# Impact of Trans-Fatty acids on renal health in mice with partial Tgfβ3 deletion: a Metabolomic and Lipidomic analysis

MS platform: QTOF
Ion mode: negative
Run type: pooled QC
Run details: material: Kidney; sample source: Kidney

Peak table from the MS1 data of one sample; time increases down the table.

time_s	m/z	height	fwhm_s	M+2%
2014	368.052	1.3e3	9	-
2015	353.202	3.7e3	18	-
2015	172.866	3.7e3	27	-
2015	166.866	3.6e3	9	-
2015	207.834	3.6e3	6	-
2015	187.862	3.5e3	4	-
2015	240.856	3.4e3	4	-
2015	146.869	3.2e3	4	-
2015	293.901	3.0e3	6	-
2015	168.990	3.0e3	11	-
2015	235.859	2.8e3	6	-
2015	123.902	2.6e3	12	-
2015	197.891	2.2e3	9	-
2015	650.966	2.1e3	59	-
2015	600.970	2.1e3	60	-
2015	95.953	2.0e3	8	-
2015	139.007	1.6e3	6	-
2015	93.035	1.3e3	7	-
2015	196.912	1.1e3	10	-
2015	184.922	1.0e3	4	-
2016	256.934	3.5e3	10	-
2016	124.890	3.1e3	6	-
2016	182.916	2.8e3	8	-
2016	199.900	2.7e3	13	-
2016	122.931	2.6e3	16	-
2016	255.942	2.5e3	13	-
2016	227.914	2.5e3	12	-
2016	137.900	2.4e3	15	-
2016	226.923	1.9e3	10	-
2016	153.900	1.8e3	9	-
2016	109.904	1.4e3	10	-
2016	198.893	1.3e3	11	-
2016	234.867	1.3e3	5	-
2016	400.973	1.2e3	20	-
2016	371.959	1.1e3	8	-
2016	381.233	1.1e3	7	-
2016	236.863	1.0e3	5	-
2017	107.907	2.3e3	12	-
2017	248.962	2.1e3	10	-
2017	700.963	2.0e3	62	-
2017	377.949	1.5e3	16	-
2017	218.986	1.5e3	17	-
2017	838.940	1.4e3	17	-
2017	303.929	1.4e3	12	-
2017	271.939	1.2e3	5	-
2017	345.959	1.2e3	8	-
2017	243.891	1.1e3	13	-
2017	74.954	1.1e3	36	-
2017	271.917	9.8e2	28	-
2017	433.977	9.6e2	7	-
2018	426.968	3.1e3	14	-
2018	150.962	2.0e3	15	-
2018	337.205	1.8e3	11	-
2018	597.738	1.4e3	18	-
2018	302.930	1.0e3	7	-
2018	268.983	1.0e3	13	-
2018	433.828	9.6e2	18	-
2019	447.974	2.2e3	12	79
2019	788.943	1.7e3	33	-
2019	390.906	1.2e3	10	-
2019	478.817	1.0e3	17	-
2020	158.939	2.8e3	29	-
2020	323.128	1.1e3	21	-
2020	276.902	1.1e3	12	-
2021	366.906	2.5e3	62	-
2021	117.935	1.7e3	47	-
2021	195.026	1.3e3	66	-
2022	204.890	1.5e3	15	-
2022	191.931	1.4e3	66	-
2022	460.004	1.2e3	11	-
2022	218.982	1.1e3	33	-
2023	154.991	3.2e3	9	-
2023	202.930	3.1e3	27	-
2023	118.943	2.3e3	56	-
2023	451.805	1.7e3	24	-
2023	194.899	1.5e3	19	-
2023	420.790	1.4e3	31	-
2023	186.880	1.2e3	37	-
2024	638.954	2.5e3	15	-
2024	588.957	1.8e3	15	-
2024	488.963	1.7e3	15	-
2024	438.966	1.7e3	17	-
2024	340.985	1.5e3	24	-
2024	207.991	1.1e3	7	-
2024	220.921	1.1e3	10	-
2025	123.005	3.5e3	59	-
2025	688.950	2.6e3	14	-
2025	538.960	1.9e3	12	-
2025	207.977	1.8e3	24	-
2025	615.714	1.4e3	59	-
2025	332.175	1.1e3	76	-
2025	447.814	1.0e3	21	-
2025	206.918	9.6e2	97	-
2026	311.963	2.0e3	153	-
2026	208.915	1.7e3	40	-
2026	224.908	1.7e3	32	-
2026	113.942	1.2e3	17	-
2026	237.948	1.1e3	12	-
2027	388.970	1.1e3	18	-
2027	465.788	1.1e3	20	-
